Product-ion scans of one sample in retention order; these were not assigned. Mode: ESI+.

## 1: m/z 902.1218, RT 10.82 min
902.120 <1.00>, 87.046 <0.26>, 203.132 <0.10>, 899.638 <0.07>, 899.144 <0.07>, 229.147 <0.05>, 200.124 <0.04>, 157.125 <0.04>, 261.173 <0.04>, 226.955 <0.03>, 341.202 <0.03>, 117.094 <0.03>, 145.089 <0.03>, 900.134 <0.02>, 447.313 <0.02>, 81.033 <0.02>, 899.287 <0.02>, 233.173 <0.02>, 309.287 <0.02>, 617.487 <0.02>, 115.078 <0.02>, 99.083 <0.02>

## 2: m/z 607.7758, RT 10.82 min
605.410 <1.00>, 485.371 <0.64>, 604.428 <0.59>, 505.341 <0.54>, 226.952 <0.40>, 467.316 <0.36>, 604.518 <0.35>, 389.257 <0.34>, 117.093 <0.34>, 447.304 <0.33>, 409.283 <0.33>, 87.049 <0.32>, 133.025 <0.32>, 158.967 <0.32>, 90.977 <0.30>

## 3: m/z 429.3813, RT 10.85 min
165.094 <1.00>, 164.087 <0.19>, 427.310 <0.18>, 205.126 <0.13>, 177.095 <0.12>, 166.097 <0.11>, 163.114 <0.11>, 429.381 <0.10>, 149.098 <0.09>, 191.111 <0.08>, 219.142 <0.08>, 90.979 <0.08>, 158.968 <0.05>, 137.098 <0.05>, 233.157 <0.05>, 175.115 <0.05>, 135.083 <0.04>, 136.090 <0.04>, 177.134 <0.03>, 201.131 <0.03>, 95.086 <0.03>, 226.956 <0.03>

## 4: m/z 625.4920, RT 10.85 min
625.494 <1.00>, 622.042 <0.50>, 623.045 <0.13>, 540.015 <0.07>, 226.956 <0.05>, 486.367 <0.04>, 477.998 <0.03>, 158.966 <0.03>, 216.928 <0.03>, 621.426 <0.02>, 623.388 <0.02>, 175.137 <0.02>, 485.363 <0.02>, 622.993 <0.02>, 505.355 <0.02>, 455.993 <0.02>, 115.078 <0.02>, 622.452 <0.02>

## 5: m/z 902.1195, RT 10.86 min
902.121 <1.00>, 87.046 <0.21>, 899.641 <0.08>, 203.132 <0.08>, 200.127 <0.07>, 899.144 <0.06>, 229.146 <0.05>, 900.141 <0.04>, 145.089 <0.04>, 99.083 <0.03>, 175.137 <0.03>, 899.312 <0.02>, 823.556 <0.02>, 533.341 <0.02>, 309.290 <0.02>, 226.960 <0.02>, 233.180 <0.02>, 258.166 <0.02>, 117.093 <0.02>, 515.333 <0.01>, 261.175 <0.01>, 881.616 <0.01>

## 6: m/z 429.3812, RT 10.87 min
165.095 <1.00>, 427.312 <0.34>, 164.086 <0.18>, 166.098 <0.15>, 205.125 <0.14>, 158.968 <0.13>, 177.093 <0.11>, 163.114 <0.10>, 191.112 <0.09>, 137.099 <0.09>, 429.379 <0.08>, 90.978 <0.08>, 175.115 <0.07>, 149.100 <0.06>, 226.956 <0.04>, 219.145 <0.04>, 81.069 <0.03>

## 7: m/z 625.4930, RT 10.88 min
625.493 <1.00>, 622.043 <0.93>, 623.042 <0.17>, 226.958 <0.11>, 540.012 <0.10>, 117.094 <0.07>, 355.080 <0.06>, 447.303 <0.06>, 216.926 <0.06>, 438.298 <0.06>, 486.371 <0.05>, 621.946 <0.05>, 554.433 <0.05>, 216.142 <0.04>, 476.006 <0.04>, 621.435 <0.04>, 623.384 <0.04>

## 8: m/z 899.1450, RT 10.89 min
87.046 <1.00>, 203.132 <0.38>, 200.123 <0.20>, 175.135 <0.19>, 117.093 <0.18>, 229.148 <0.13>, 233.179 <0.12>, 261.175 <0.12>, 157.126 <0.12>, 309.284 <0.12>, 99.084 <0.12>, 475.300 <0.12>, 145.090 <0.11>, 897.181 <0.10>, 417.250 <0.09>, 897.323 <0.09>, 533.338 <0.09>, 896.636 <0.08>, 591.382 <0.07>, 204.132 <0.07>, 418.264 <0.07>, 255.157 <0.07>

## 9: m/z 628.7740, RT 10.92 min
628.773 <1.00>, 216.144 <0.31>, 201.119 <0.16>, 217.144 <0.12>, 625.494 <0.11>, 626.499 <0.10>, 117.094 <0.09>, 447.305 <0.09>, 505.352 <0.08>, 438.296 <0.07>, 530.387 <0.06>, 158.968 <0.06>, 202.125 <0.06>, 226.955 <0.06>, 625.426 <0.06>, 157.108 <0.05>, 474.324 <0.05>, 586.448 <0.04>, 175.138 <0.04>, 467.324 <0.04>, 409.279 <0.04>, 625.924 <0.04>

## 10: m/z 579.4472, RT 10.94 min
579.447 <1.00>, 282.286 <0.04>, 282.326 <0.03>, 254.293 <0.03>, 87.048 <0.03>, 492.559 <0.03>, 226.956 <0.02>

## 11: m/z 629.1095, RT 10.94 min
629.108 <1.00>, 586.449 <0.16>, 530.385 <0.13>, 474.320 <0.12>, 216.142 <0.08>, 447.302 <0.08>, 158.967 <0.07>, 621.439 <0.05>, 389.261 <0.05>, 563.392 <0.05>, 409.279 <0.04>, 505.348 <0.04>, 201.119 <0.04>, 627.509 <0.04>, 117.090 <0.04>, 380.253 <0.04>, 438.301 <0.03>, 531.389 <0.03>, 371.252 <0.03>, 587.460 <0.03>, 157.125 <0.03>, 475.328 <0.03>

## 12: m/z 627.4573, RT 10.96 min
226.955 <1.00>, 389.255 <0.96>, 530.388 <0.88>, 505.345 <0.81>, 447.305 <0.81>, 586.449 <0.64>, 186.129 <0.61>, 474.320 <0.57>, 563.388 <0.56>, 621.431 <0.51>, 117.091 <0.49>, 438.298 <0.48>, 625.407 <0.48>, 158.967 <0.47>, 216.142 <0.42>, 380.254 <0.39>, 331.214 <0.35>, 175.135 <0.35>, 351.235 <0.35>, 115.076 <0.34>, 409.773 <0.33>, 371.249 <0.32>

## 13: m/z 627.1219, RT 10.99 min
447.300 <1.00>, 389.259 <0.66>, 158.967 <0.61>, 563.384 <0.54>, 505.337 <0.50>, 226.954 <0.48>, 621.424 <0.48>, 117.093 <0.47>, 625.486 <0.45>, 467.315 <0.42>, 530.384 <0.38>, 625.417 <0.37>, 216.926 <0.36>, 233.179 <0.34>, 474.321 <0.34>, 186.129 <0.33>, 175.135 <0.32>, 496.335 <0.30>, 409.280 <0.28>, 409.778 <0.27>, 351.234 <0.26>, 438.299 <0.24>

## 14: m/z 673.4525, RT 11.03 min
605.462 <1.00>, 606.467 <0.39>, 607.468 <0.10>, 670.451 <0.05>, 669.944 <0.04>

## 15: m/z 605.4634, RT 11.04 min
605.463 <1.00>, 603.419 <0.10>, 325.217 <0.04>, 326.222 <0.01>, 602.485 <0.01>, 343.222 <0.01>

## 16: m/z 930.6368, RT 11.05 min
930.640 <1.00>, 87.046 <0.25>, 928.664 <0.13>, 203.131 <0.11>, 200.124 <0.09>, 309.282 <0.08>, 928.169 <0.07>, 927.748 <0.06>, 261.175 <0.05>, 145.088 <0.05>, 605.457 <0.04>, 229.148 <0.04>, 928.996 <0.04>, 928.744 <0.04>, 563.382 <0.04>, 621.429 <0.03>, 417.251 <0.03>, 795.556 <0.03>, 117.095 <0.03>, 319.217 <0.03>, 310.289 <0.03>, 389.256 <0.03>

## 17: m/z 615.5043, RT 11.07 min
615.506 <1.00>, 613.489 <0.16>, 612.405 <0.03>, 611.903 <0.03>, 226.955 <0.02>, 613.421 <0.02>, 216.926 <0.02>, 87.047 <0.01>, 499.394 <0.01>

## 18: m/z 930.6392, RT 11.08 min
930.638 <1.00>, 87.046 <0.16>, 928.652 <0.11>, 203.130 <0.10>, 927.746 <0.09>, 200.125 <0.08>, 309.286 <0.08>, 928.163 <0.06>, 928.322 <0.05>, 928.750 <0.04>, 613.490 <0.04>, 929.105 <0.04>, 928.998 <0.04>, 337.240 <0.04>, 617.490 <0.04>, 226.952 <0.03>, 81.033 <0.03>, 145.090 <0.03>, 283.263 <0.03>, 216.928 <0.03>, 310.288 <0.03>, 417.254 <0.02>

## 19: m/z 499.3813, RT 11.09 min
133.026 <1.00>, 499.382 <0.76>, 158.966 <0.14>, 90.978 <0.13>, 226.956 <0.09>, 411.324 <0.07>, 457.283 <0.07>, 87.046 <0.07>, 134.029 <0.05>, 412.325 <0.04>, 151.037 <0.04>, 399.244 <0.03>

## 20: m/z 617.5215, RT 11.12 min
615.507 <1.00>, 617.521 <0.85>, 615.589 <0.09>, 615.449 <0.08>, 614.490 <0.03>

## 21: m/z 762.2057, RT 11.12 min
87.045 <1.00>, 567.444 <0.80>, 203.131 <0.61>, 226.953 <0.57>, 499.381 <0.47>, 117.092 <0.44>, 175.134 <0.28>, 258.169 <0.27>, 200.125 <0.26>, 157.125 <0.23>, 475.296 <0.20>, 591.384 <0.18>, 90.980 <0.17>, 500.382 <0.17>, 707.471 <0.17>, 216.925 <0.16>, 727.993 <0.16>, 606.467 <0.15>, 261.176 <0.15>

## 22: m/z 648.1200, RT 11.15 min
648.118 <1.00>, 646.435 <0.20>, 632.480 <0.12>, 447.301 <0.09>, 505.350 <0.09>, 117.093 <0.08>, 614.472 <0.08>, 216.926 <0.07>, 175.136 <0.06>, 633.485 <0.06>, 409.278 <0.06>, 563.385 <0.06>, 615.477 <0.05>, 380.257 <0.05>, 438.295 <0.05>, 90.976 <0.04>, 631.507 <0.04>, 371.250 <0.04>, 645.507 <0.04>, 389.260 <0.04>, 467.313 <0.04>, 313.704 <0.03>

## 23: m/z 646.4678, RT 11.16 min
186.127 <1.00>, 632.477 <0.92>, 447.304 <0.89>, 563.382 <0.82>, 409.276 <0.76>, 614.471 <0.76>, 157.126 <0.73>, 564.385 <0.69>, 158.969 <0.64>, 90.977 <0.62>, 389.254 <0.62>, 495.333 <0.60>, 117.096 <0.59>, 380.253 <0.53>, 643.501 <0.53>, 467.314 <0.52>, 87.047 <0.51>, 615.465 <0.51>, 505.342 <0.49>, 216.923 <0.48>, 616.479 <0.48>, 80.950 <0.47>

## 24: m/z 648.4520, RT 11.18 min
648.455 <1.00>, 646.438 <0.11>, 646.938 <0.10>, 447.302 <0.08>, 438.293 <0.07>, 389.256 <0.07>, 117.091 <0.06>, 563.386 <0.06>, 409.270 <0.06>, 158.968 <0.04>, 621.425 <0.04>, 186.129 <0.04>, 632.469 <0.04>, 496.344 <0.03>, 525.361 <0.03>, 505.342 <0.03>, 175.136 <0.03>, 467.318 <0.03>, 630.492 <0.03>, 351.732 <0.03>, 216.926 <0.03>, 409.776 <0.03>

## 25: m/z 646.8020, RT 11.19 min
505.347 <1.00>, 467.819 <0.93>, 438.293 <0.88>, 117.092 <0.87>, 621.428 <0.85>, 447.301 <0.80>, 563.386 <0.76>, 409.268 <0.74>, 632.474 <0.72>, 615.477 <0.68>, 342.223 <0.67>, 216.926 <0.63>, 525.359 <0.60>, 175.134 <0.59>, 380.254 <0.56>, 467.324 <0.56>, 87.046 <0.55>, 438.799 <0.55>, 614.460 <0.47>, 448.310 <0.47>, 409.769 <0.46>, 380.755 <0.45>

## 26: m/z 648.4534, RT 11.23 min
648.453 <1.00>, 563.384 <0.05>, 505.341 <0.05>, 409.274 <0.05>, 621.433 <0.05>, 389.258 <0.05>, 447.298 <0.05>, 496.338 <0.05>, 646.941 <0.05>, 646.433 <0.04>, 467.817 <0.04>, 117.093 <0.04>, 380.253 <0.03>, 438.291 <0.03>, 175.134 <0.03>, 467.322 <0.03>, 632.470 <0.03>, 351.231 <0.03>, 409.775 <0.02>, 448.304 <0.02>, 186.127 <0.02>, 487.327 <0.02>

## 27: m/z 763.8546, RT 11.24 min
763.858 <1.00>, 87.046 <0.21>, 226.955 <0.16>, 200.127 <0.10>, 203.132 <0.10>, 216.924 <0.06>, 117.092 <0.05>, 158.965 <0.05>, 707.470 <0.05>, 417.253 <0.04>, 533.346 <0.04>, 481.318 <0.04>, 748.539 <0.04>, 294.946 <0.04>, 748.861 <0.04>, 573.362 <0.03>, 568.382 <0.03>

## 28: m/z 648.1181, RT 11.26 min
648.117 <1.00>, 646.440 <0.08>, 447.302 <0.07>, 389.260 <0.05>, 621.427 <0.05>, 505.343 <0.05>, 563.386 <0.05>, 117.093 <0.04>, 467.315 <0.04>, 380.254 <0.04>, 438.293 <0.04>, 496.344 <0.04>, 632.473 <0.03>, 313.201 <0.03>, 351.233 <0.03>, 409.276 <0.03>, 467.822 <0.03>, 632.438 <0.02>, 525.360 <0.02>, 615.471 <0.02>, 409.774 <0.02>, 233.179 <0.02>

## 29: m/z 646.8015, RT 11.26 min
447.300 <1.00>, 621.427 <0.83>, 389.253 <0.82>, 563.386 <0.81>, 438.300 <0.79>, 175.136 <0.77>, 505.341 <0.70>, 409.275 <0.68>, 644.546 <0.54>, 467.317 <0.54>, 643.535 <0.49>, 496.342 <0.48>, 525.359 <0.41>, 380.252 <0.40>, 409.773 <0.39>, 614.471 <0.39>, 87.046 <0.39>, 233.177 <0.38>, 117.093 <0.37>, 622.423 <0.36>, 632.474 <0.34>, 467.819 <0.33>

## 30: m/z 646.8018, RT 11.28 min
447.305 <1.00>, 621.424 <0.97>, 438.294 <0.92>, 389.258 <0.92>, 409.275 <0.89>, 117.092 <0.88>, 563.383 <0.78>, 505.342 <0.61>, 467.320 <0.58>, 331.215 <0.55>, 643.534 <0.55>, 380.251 <0.55>, 371.246 <0.48>, 525.358 <0.48>, 87.045 <0.46>, 233.181 <0.41>, 622.427 <0.40>, 632.476 <0.40>, 525.858 <0.38>, 496.334 <0.36>, 351.229 <0.35>, 322.206 <0.34>

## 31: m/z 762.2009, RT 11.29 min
226.954 <1.00>, 87.045 <0.97>, 203.129 <0.44>, 748.515 <0.44>, 117.095 <0.44>, 158.965 <0.37>, 216.923 <0.35>, 175.135 <0.33>, 626.427 <0.31>, 233.179 <0.30>, 115.076 <0.28>, 475.292 <0.25>, 760.543 <0.24>, 200.123 <0.24>, 157.125 <0.23>, 748.183 <0.21>, 748.865 <0.21>, 481.318 <0.21>, 423.277 <0.21>, 218.917 <0.19>

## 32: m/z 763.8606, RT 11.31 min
763.859 <1.00>, 226.956 <0.22>, 87.045 <0.22>, 203.132 <0.08>, 200.126 <0.06>, 175.135 <0.06>, 216.925 <0.04>, 341.199 <0.04>, 748.532 <0.04>, 145.089 <0.04>, 417.260 <0.04>, 727.489 <0.04>, 452.300 <0.04>, 591.379 <0.03>, 261.178 <0.03>, 158.966 <0.03>, 533.337 <0.03>, 81.030 <0.03>, 186.130 <0.03>, 534.342 <0.03>, 649.429 <0.03>

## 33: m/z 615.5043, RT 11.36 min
615.505 <1.00>, 612.403 <0.11>, 613.430 <0.05>, 611.897 <0.05>, 612.898 <0.04>, 87.045 <0.03>, 226.953 <0.02>, 604.474 <0.02>, 175.034 <0.02>, 613.529 <0.02>, 573.366 <0.02>, 90.980 <0.02>

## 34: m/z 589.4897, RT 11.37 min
589.489 <1.00>, 587.555 <0.37>, 226.955 <0.07>, 576.446 <0.05>, 587.452 <0.04>, 158.966 <0.03>, 218.924 <0.03>, 216.925 <0.02>, 577.447 <0.02>

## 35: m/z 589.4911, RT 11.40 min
587.559 <1.00>, 589.489 <0.99>, 158.966 <0.12>, 576.451 <0.11>, 216.923 <0.08>, 218.925 <0.08>, 90.978 <0.06>, 587.493 <0.05>, 226.956 <0.05>, 587.417 <0.05>

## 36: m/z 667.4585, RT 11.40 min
667.463 <1.00>, 226.954 <0.33>, 158.967 <0.26>, 87.046 <0.10>, 648.460 <0.10>, 90.979 <0.09>, 447.301 <0.08>, 505.343 <0.08>, 380.253 <0.07>, 467.311 <0.07>, 467.820 <0.07>, 389.254 <0.07>, 438.294 <0.07>, 294.950 <0.06>, 648.113 <0.05>, 175.136 <0.05>

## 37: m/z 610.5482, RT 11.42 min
261.225 <1.00>, 265.255 <0.75>, 279.233 <0.71>, 121.101 <0.66>, 247.246 <0.55>, 87.044 <0.52>, 90.976 <0.50>, 158.966 <0.50>, 299.306 <0.48>, 135.119 <0.47>, 243.214 <0.46>, 588.899 <0.40>, 123.117 <0.39>, 544.485 <0.37>, 95.087 <0.37>, 200.958 <0.36>, 543.486 <0.36>, 187.139 <0.33>, 161.136 <0.33>, 111.119 <0.32>, 147.119 <0.32>

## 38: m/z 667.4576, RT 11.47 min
667.459 <1.00>, 226.954 <0.16>, 158.966 <0.11>, 87.045 <0.10>, 175.134 <0.06>, 409.275 <0.06>, 389.257 <0.05>, 467.317 <0.05>, 621.422 <0.05>, 447.302 <0.05>, 203.129 <0.04>, 563.388 <0.04>, 380.246 <0.04>, 371.243 <0.04>, 438.292 <0.04>, 525.357 <0.04>, 117.094 <0.03>, 115.079 <0.03>, 505.343 <0.03>, 90.976 <0.03>, 652.462 <0.03>, 525.864 <0.03>

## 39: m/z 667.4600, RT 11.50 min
667.462 <1.00>, 226.953 <0.12>, 447.298 <0.07>, 87.046 <0.07>, 505.343 <0.05>, 158.966 <0.05>, 621.425 <0.04>, 389.254 <0.04>, 438.298 <0.04>, 371.251 <0.04>, 496.339 <0.04>, 525.361 <0.04>, 117.091 <0.03>, 203.130 <0.03>, 467.314 <0.03>, 175.136 <0.03>, 438.798 <0.03>, 563.387 <0.03>, 651.777 <0.03>, 651.443 <0.03>, 467.811 <0.03>, 380.250 <0.03>

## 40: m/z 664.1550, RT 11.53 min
87.046 <1.00>, 158.965 <0.81>, 226.955 <0.80>, 389.254 <0.59>, 380.254 <0.54>, 409.275 <0.53>, 117.092 <0.52>, 505.343 <0.47>, 621.427 <0.46>, 447.293 <0.46>, 438.293 <0.43>, 438.801 <0.39>, 203.130 <0.36>, 313.201 <0.36>, 563.380 <0.35>, 175.137 <0.34>, 525.354 <0.33>, 506.349 <0.33>, 495.269 <0.32>, 186.125 <0.30>, 342.227 <0.30>, 467.314 <0.28>

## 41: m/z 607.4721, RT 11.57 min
607.476 <1.00>, 604.415 <0.10>, 605.405 <0.06>, 87.044 <0.05>, 325.213 <0.04>

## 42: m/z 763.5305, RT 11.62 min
101.072 <1.00>, 763.523 <0.35>, 693.578 <0.28>, 226.954 <0.18>, 102.130 <0.13>, 694.571 <0.12>, 216.924 <0.06>, 727.483 <0.06>, 102.076 <0.05>, 87.046 <0.05>, 200.125 <0.04>, 748.841 <0.04>

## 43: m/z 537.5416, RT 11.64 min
282.282 <1.00>, 283.286 <0.26>, 299.309 <0.23>, 281.298 <0.21>, 300.314 <0.05>, 537.543 <0.03>

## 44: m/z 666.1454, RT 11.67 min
226.953 <1.00>, 389.255 <0.36>, 505.339 <0.34>, 563.383 <0.26>, 158.964 <0.26>, 87.047 <0.26>, 117.092 <0.26>, 380.254 <0.25>, 438.291 <0.24>, 621.420 <0.24>, 447.296 <0.24>, 551.328 <0.23>, 409.274 <0.23>, 313.200 <0.21>, 467.312 <0.21>, 496.330 <0.19>, 525.355 <0.19>, 495.265 <0.19>, 90.977 <0.18>, 496.844 <0.17>, 554.874 <0.17>, 496.274 <0.16>

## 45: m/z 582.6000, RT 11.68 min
282.281 <1.00>, 299.309 <0.48>, 281.298 <0.25>, 283.285 <0.18>, 537.541 <0.18>, 300.315 <0.08>, 164.922 <0.07>, 538.555 <0.05>, 254.284 <0.05>, 158.966 <0.04>, 226.953 <0.03>, 492.545 <0.03>, 519.541 <0.03>

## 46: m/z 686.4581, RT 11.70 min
686.461 <1.00>, 87.045 <0.14>, 667.456 <0.08>, 668.135 <0.07>, 203.129 <0.06>, 667.802 <0.05>, 226.953 <0.05>, 683.955 <0.04>, 200.121 <0.04>, 671.134 <0.04>, 117.093 <0.03>, 233.177 <0.03>, 649.411 <0.03>, 679.465 <0.03>, 670.783 <0.03>, 671.790 <0.03>, 399.249 <0.03>, 684.449 <0.02>, 683.448 <0.02>, 475.301 <0.02>, 497.339 <0.02>, 423.268 <0.02>

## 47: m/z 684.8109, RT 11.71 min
226.951 <1.00>, 87.045 <0.97>, 216.922 <0.91>, 671.124 <0.75>, 203.126 <0.53>, 341.193 <0.44>, 608.400 <0.41>, 671.461 <0.40>, 158.966 <0.40>, 399.236 <0.36>, 670.794 <0.36>, 417.263 <0.33>, 261.170 <0.33>, 145.085 <0.30>, 552.340 <0.30>

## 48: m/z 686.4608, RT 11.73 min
686.462 <1.00>, 87.045 <0.12>, 200.124 <0.05>, 670.787 <0.04>, 667.788 <0.04>, 671.127 <0.03>, 671.456 <0.03>, 679.462 <0.03>, 175.135 <0.03>, 226.951 <0.03>, 668.142 <0.03>, 261.177 <0.03>, 229.148 <0.02>, 117.092 <0.02>, 667.473 <0.02>, 216.925 <0.02>, 467.315 <0.02>, 203.129 <0.02>, 683.460 <0.02>, 319.210 <0.02>, 475.287 <0.02>, 380.260 <0.02>

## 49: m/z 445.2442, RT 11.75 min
445.244 <1.00>, 399.239 <0.24>, 443.335 <0.15>, 443.298 <0.14>, 158.964 <0.13>, 199.075 <0.07>, 175.034 <0.07>, 400.240 <0.06>, 90.976 <0.05>

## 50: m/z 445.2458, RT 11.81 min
445.243 <1.00>, 399.239 <0.24>, 443.336 <0.24>, 158.967 <0.11>, 341.200 <0.09>, 175.035 <0.08>, 199.075 <0.08>, 299.165 <0.06>, 90.978 <0.05>

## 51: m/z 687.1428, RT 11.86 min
687.143 <1.00>, 438.291 <0.05>, 685.448 <0.05>, 505.337 <0.05>, 447.299 <0.05>, 467.309 <0.04>, 380.256 <0.04>, 679.467 <0.04>, 621.425 <0.04>, 117.092 <0.04>, 87.045 <0.04>, 409.270 <0.04>, 563.381 <0.04>, 525.358 <0.03>, 389.256 <0.03>, 496.334 <0.03>, 186.124 <0.03>, 467.817 <0.03>, 175.134 <0.02>, 496.841 <0.02>, 371.250 <0.02>, 351.224 <0.02>

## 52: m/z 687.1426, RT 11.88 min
687.144 <1.00>, 447.296 <0.06>, 438.286 <0.05>, 409.271 <0.05>, 117.092 <0.04>, 679.468 <0.04>, 389.253 <0.04>, 685.445 <0.04>, 621.420 <0.04>, 467.316 <0.04>, 563.381 <0.03>, 467.811 <0.03>, 186.126 <0.03>, 380.248 <0.03>, 505.338 <0.03>, 496.330 <0.03>, 409.775 <0.03>, 175.134 <0.03>, 525.357 <0.02>, 313.199 <0.02>, 380.750 <0.02>, 157.105 <0.02>

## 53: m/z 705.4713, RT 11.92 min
705.473 <1.00>, 226.953 <0.77>, 687.145 <0.48>, 686.803 <0.34>, 687.479 <0.34>, 87.044 <0.31>, 158.965 <0.17>, 669.932 <0.10>, 203.130 <0.10>, 687.815 <0.09>, 362.933 <0.07>, 702.492 <0.06>, 157.124 <0.06>, 686.135 <0.06>, 703.437 <0.06>, 162.999 <0.06>, 533.344 <0.05>, 690.808 <0.05>, 90.976 <0.05>, 394.247 <0.05>

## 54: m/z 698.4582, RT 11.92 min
698.452 <1.00>, 226.953 <0.42>, 90.978 <0.17>, 158.966 <0.16>, 696.144 <0.13>, 294.939 <0.07>, 362.927 <0.07>, 87.042 <0.06>

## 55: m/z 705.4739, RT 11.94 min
705.469 <1.00>, 226.952 <0.57>, 686.810 <0.40>, 87.044 <0.36>, 687.144 <0.35>, 687.477 <0.26>, 158.966 <0.24>, 90.978 <0.13>, 261.171 <0.09>, 690.471 <0.09>, 691.147 <0.08>, 669.430 <0.07>, 457.284 <0.07>, 687.817 <0.06>, 341.193 <0.05>, 200.122 <0.05>, 229.144 <0.04>, 117.095 <0.04>, 539.347 <0.04>

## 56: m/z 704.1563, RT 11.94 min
226.953 <1.00>, 158.966 <0.35>, 87.045 <0.28>, 686.810 <0.21>, 687.134 <0.14>, 690.130 <0.14>, 203.130 <0.13>, 200.128 <0.12>, 362.925 <0.11>, 90.977 <0.09>, 430.911 <0.08>, 701.474 <0.08>, 690.476 <0.07>, 686.127 <0.07>, 200.946 <0.07>, 261.167 <0.06>, 227.954 <0.06>, 417.249 <0.06>, 515.322 <0.06>

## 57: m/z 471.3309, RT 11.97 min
471.333 <1.00>

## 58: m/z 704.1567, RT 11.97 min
87.045 <1.00>, 226.954 <1.00>, 687.143 <0.54>, 686.821 <0.49>, 203.130 <0.46>, 701.486 <0.41>, 690.476 <0.38>, 157.122 <0.30>, 475.291 <0.26>, 158.965 <0.24>, 701.813 <0.24>, 417.241 <0.22>, 551.335 <0.19>

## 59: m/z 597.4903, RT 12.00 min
597.489 <1.00>, 226.951 <0.09>, 158.968 <0.05>, 595.358 <0.04>

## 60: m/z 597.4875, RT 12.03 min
597.490 <1.00>, 158.964 <0.13>, 226.953 <0.12>, 595.384 <0.06>, 90.976 <0.04>, 142.941 <0.04>

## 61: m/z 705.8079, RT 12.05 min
705.804 <1.00>, 87.044 <0.23>, 226.953 <0.13>, 687.148 <0.07>, 690.472 <0.06>, 417.247 <0.06>, 203.128 <0.05>, 81.031 <0.05>, 690.129 <0.05>, 686.808 <0.05>, 200.122 <0.04>, 341.197 <0.04>, 481.311 <0.04>, 690.809 <0.04>, 591.377 <0.04>, 669.430 <0.04>, 687.474 <0.03>, 90.976 <0.03>, 158.963 <0.03>, 362.928 <0.03>, 175.134 <0.03>, 430.920 <0.03>

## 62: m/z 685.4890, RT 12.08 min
226.952 <1.00>, 679.456 <0.70>, 683.447 <0.64>, 505.336 <0.60>, 409.271 <0.59>, 158.963 <0.57>, 216.924 <0.57>, 175.132 <0.54>, 563.380 <0.52>, 621.419 <0.50>, 447.298 <0.48>, 186.122 <0.39>, 218.920 <0.38>, 90.978 <0.31>, 380.247 <0.30>, 409.765 <0.29>, 438.803 <0.29>

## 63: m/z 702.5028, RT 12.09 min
226.951 <1.00>, 698.964 <0.55>, 87.044 <0.53>, 699.463 <0.31>, 690.814 <0.25>, 117.090 <0.23>, 203.127 <0.21>, 409.276 <0.15>, 690.470 <0.15>, 175.135 <0.14>, 690.139 <0.12>, 389.252 <0.12>, 385.245 <0.12>, 157.125 <0.12>, 200.124 <0.12>, 158.965 <0.11>, 675.955 <0.11>, 417.246 <0.11>, 115.075 <0.11>, 699.956 <0.11>, 563.378 <0.11>, 216.924 <0.10>

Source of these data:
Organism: Mus musculus
Mass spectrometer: maXis
Preparation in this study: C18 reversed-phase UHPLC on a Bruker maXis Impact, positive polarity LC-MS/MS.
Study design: Mouse samples analysed by C18 reversed-phase LC-MS/MS in 96-well plate format as part of a SEED project.
Method: C18 reversed-phase UHPLC, positive mode, maXis Impact
Dataset: SEED - select analysis files
Repository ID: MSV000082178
